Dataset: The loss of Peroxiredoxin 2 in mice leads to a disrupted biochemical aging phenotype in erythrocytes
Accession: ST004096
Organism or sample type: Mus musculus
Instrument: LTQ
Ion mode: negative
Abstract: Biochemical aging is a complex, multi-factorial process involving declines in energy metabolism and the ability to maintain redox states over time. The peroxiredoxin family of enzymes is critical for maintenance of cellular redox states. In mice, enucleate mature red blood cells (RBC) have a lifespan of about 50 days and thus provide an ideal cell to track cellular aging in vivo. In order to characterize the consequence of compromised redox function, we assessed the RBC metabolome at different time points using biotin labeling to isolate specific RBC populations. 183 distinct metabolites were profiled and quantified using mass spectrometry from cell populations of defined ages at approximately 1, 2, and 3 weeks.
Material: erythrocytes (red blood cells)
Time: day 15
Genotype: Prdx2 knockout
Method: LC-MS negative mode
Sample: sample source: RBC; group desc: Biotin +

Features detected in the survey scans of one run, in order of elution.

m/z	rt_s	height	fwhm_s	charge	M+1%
180.2	329	1.2e4	2	-	-
599.0	329	1.0e4	3	-	-
523.5	329	8.7e3	3	-	-
558.3	329	6.2e3	4	-	-
574.3	329	5.8e3	4	-	-
570.9	329	4.6e3	4	-	-
211.2	329	1.2e4	2	-	-
520.4	329	9.4e3	4	-	-
746.5	329	7.1e3	2	-	-
823.2	329	6.4e3	2	-	-
623.9	329	5.6e3	4	-	-
488.3	329	4.7e3	3	-	-
838.5	329	4.6e3	3	-	-
698.0	329	4.4e3	2	-	-
216.2	329	3.3e3	12	-	-
726.2	329	1.3e4	3	-	-
601.0	329	1.1e4	2	-	-
424.3	329	1.1e4	3	-	-
231.2	329	9.6e3	4	-	-
141.2	329	9.0e3	2	-	-
393.2	329	8.5e3	3	-	-
275.1	329	8.2e3	3	-	-
513.9	329	6.3e3	2	-	-
416.0	329	6.2e3	2	-	-
539.2	329	5.6e3	7	-	-
493.5	329	4.8e3	5	-	-
732.5	329	4.7e3	11	-	-
738.5	329	4.0e3	6	-	-
557.9	329	3.5e3	6	-	-
744.5	329	2.5e3	3	-	-
249.3	330	1.1e4	2	-	-
230.2	330	1.1e4	5	-	-
877.6	330	1.0e4	7	-	-
676.2	330	9.9e3	1	-	-
848.3	330	9.8e3	16	-	-
460.6	330	8.6e3	4	-	-
150.2	330	8.5e3	10	-	-
499.6	330	8.4e3	3	-	-
419.7	330	8.0e3	6	-	-
819.4	330	7.5e3	4	-	-
627.3	330	7.3e3	9	-	-
724.4	330	6.8e3	4	-	-
391.3	330	6.1e3	4	-	-
156.2	330	5.6e3	4	-	-
918.3	330	5.1e3	4	-	-
554.8	330	4.9e3	2	-	-
837.7	330	4.8e3	3	-	-
453.0	330	4.5e3	5	-	-
682.7	330	4.2e3	4	-	-
521.0	330	3.7e3	2	-	-
422.7	330	1.0e4	6	-	-
688.5	330	8.0e3	1	-	-
606.8	330	6.0e3	7	1	63
430.1	330	5.9e3	2	-	-
818.4	330	5.0e3	2	-	-
672.4	330	4.9e3	4	-	-
176.2	330	4.8e3	4	-	-
237.1	330	4.5e3	2	-	-
805.1	330	4.3e3	2	-	-
710.4	330	4.3e3	6	-	-
193.1	330	4.1e3	6	-	-
202.2	330	4.0e3	4	-	-
435.4	330	3.9e3	2	-	-
304.3	331	9.3e3	2	-	-
369.4	331	9.1e3	3	-	-
652.6	331	8.6e3	5	-	-
201.2	331	7.0e3	9	-	-
162.2	331	6.4e3	3	-	-
324.5	331	5.0e3	3	-	-
591.6	331	4.9e3	2	-	-
529.4	331	4.4e3	3	-	-
679.9	331	4.2e3	7	-	-
617.7	331	4.2e3	5	-	-
610.1	331	3.8e3	7	-	-
900.1	331	3.0e3	3	-	-
224.0	331	2.2e3	3	-	-
334.3	331	1.1e4	3	-	-
719.5	331	1.0e4	8	-	-
618.4	331	8.8e3	5	-	-
396.4	331	8.6e3	4	-	-
278.4	331	7.8e3	5	-	-
889.2	331	7.2e3	1	-	-
433.3	331	6.8e3	2	-	-
660.7	331	5.9e3	7	-	-
245.1	331	5.4e3	3	-	-
484.4	331	4.7e3	7	-	-
706.3	331	3.5e3	3	-	-
264.3	331	3.3e3	7	-	-
140.2	331	2.4e3	6	-	-
541.2	331	2.2e3	2	-	-
371.1	331	1.1e4	1	-	-
198.2	331	1.0e4	5	-	-
846.1	331	9.1e3	3	-	-
356.4	331	7.4e3	2	-	-
426.3	331	6.7e3	5	-	-
735.2	331	5.1e3	2	-	-
573.2	331	4.9e3	12	-	-
494.5	331	4.6e3	4	-	-
628.2	331	4.3e3	2	-	-
696.3	331	3.1e3	5	-	-
763.8	332	1.2e4	4	-	-
645.7	332	1.2e4	2	-	-
373.3	332	1.0e4	16	-	-
773.6	332	1.0e4	8	-	-
852.5	332	7.8e3	7	1	58
537.2	332	5.8e3	10	-	-
702.5	332	5.7e3	5	-	-
689.3	332	5.6e3	6	-	-
114.2	332	5.2e3	18	-	-
550.7	332	4.5e3	4	-	-
738.1	332	3.5e3	5	-	-
398.5	332	7.2e3	6	-	-
811.4	332	7.2e3	5	-	-
154.2	332	6.6e3	3	-	-
464.4	332	6.3e3	5	-	-
191.2	332	6.0e3	5	-	-
132.1	332	5.8e3	4	-	-
893.5	332	5.2e3	5	-	-
372.1	332	5.1e3	3	-	-
168.2	332	5.0e3	13	-	-
463.6	332	4.8e3	5	-	-
188.3	332	4.4e3	6	-	-
128.3	332	3.1e3	8	-	-
365.3	333	1.2e4	3	-	-
395.4	333	8.8e3	4	-	-
593.7	333	7.7e3	7	1	55
663.7	333	7.2e3	6	-	-
584.4	333	5.4e3	3	-	-
696.7	333	5.3e3	4	-	-
209.2	333	4.9e3	10	-	-
651.7	333	4.8e3	1	-	-
823.7	333	3.6e3	2	-	-
142.3	333	3.2e3	2	-	-
420.5	333	1.2e4	4	-	-
592.6	333	1.1e4	7	-	-
723.5	333	9.6e3	11	-	-
720.8	333	9.2e3	5	-	-
367.3	333	8.4e3	5	-	-
570.0	333	8.1e3	5	-	-
394.2	333	8.1e3	4	-	-
908.0	333	5.7e3	5	-	-
604.4	333	4.7e3	4	-	-
555.6	333	4.4e3	3	-	-
892.4	333	2.9e3	4	-	-
541.6	333	2.6e3	4	-	-
666.6	333	1.0e4	6	-	-
384.7	333	8.4e3	4	-	-
720.5	333	6.3e3	5	-	-
418.7	333	6.1e3	5	-	-
543.3	333	6.0e3	3	-	-
623.7	333	5.0e3	3	-	-
458.6	333	5.0e3	5	-	-
902.7	333	4.9e3	5	-	-
581.7	333	4.8e3	6	-	-
653.5	333	4.1e3	7	-	-
431.5	333	4.1e3	2	-	-
414.3	333	3.8e3	4	-	-
263.3	333	3.2e3	3	-	-
338.4	333	3.1e3	4	-	-
701.5	333	2.9e3	2	-	-
528.5	333	2.5e3	5	-	-
859.3	334	1.1e4	4	-	-
372.5	334	8.1e3	3	-	-
822.0	334	8.1e3	3	-	-
457.4	334	6.8e3	2	-	-
536.5	334	6.1e3	4	-	-
863.3	334	5.9e3	8	-	-
522.4	334	5.7e3	4	-	-
693.3	334	5.3e3	8	-	-
455.4	334	5.0e3	3	-	-
715.6	334	3.9e3	4	-	-
512.7	334	3.1e3	4	-	-
260.0	334	2.8e3	2	-	-
196.2	334	2.4e3	2	-	-
208.2	334	1.2e4	3	-	-
307.3	334	1.1e4	3	-	-
410.5	334	9.7e3	2	-	-
836.3	334	6.4e3	4	-	-
689.7	334	6.1e3	4	-	-
323.4	334	6.1e3	2	-	-
872.3	334	6.0e3	7	-	-
503.4	334	4.5e3	5	-	-
906.2	334	4.4e3	2	-	-
441.2	334	4.3e3	2	-	-
498.2	334	4.1e3	5	-	-
384.3	334	3.6e3	3	-	-
472.2	334	3.4e3	4	-	-
295.4	334	1.2e4	4	-	-
407.3	334	1.2e4	3	-	-
519.5	334	9.7e3	4	-	-
779.2	334	8.1e3	4	-	-
821.4	334	7.4e3	5	-	-
778.3	334	6.7e3	2	-	-
819.9	334	6.5e3	5	-	-
523.6	334	6.0e3	4	-	-
296.3	334	6.0e3	2	-	-
400.3	334	5.4e3	9	-	-
368.3	334	5.3e3	2	-	-
174.1	334	5.1e3	8	-	-
308.4	334	4.8e3	7	-	-
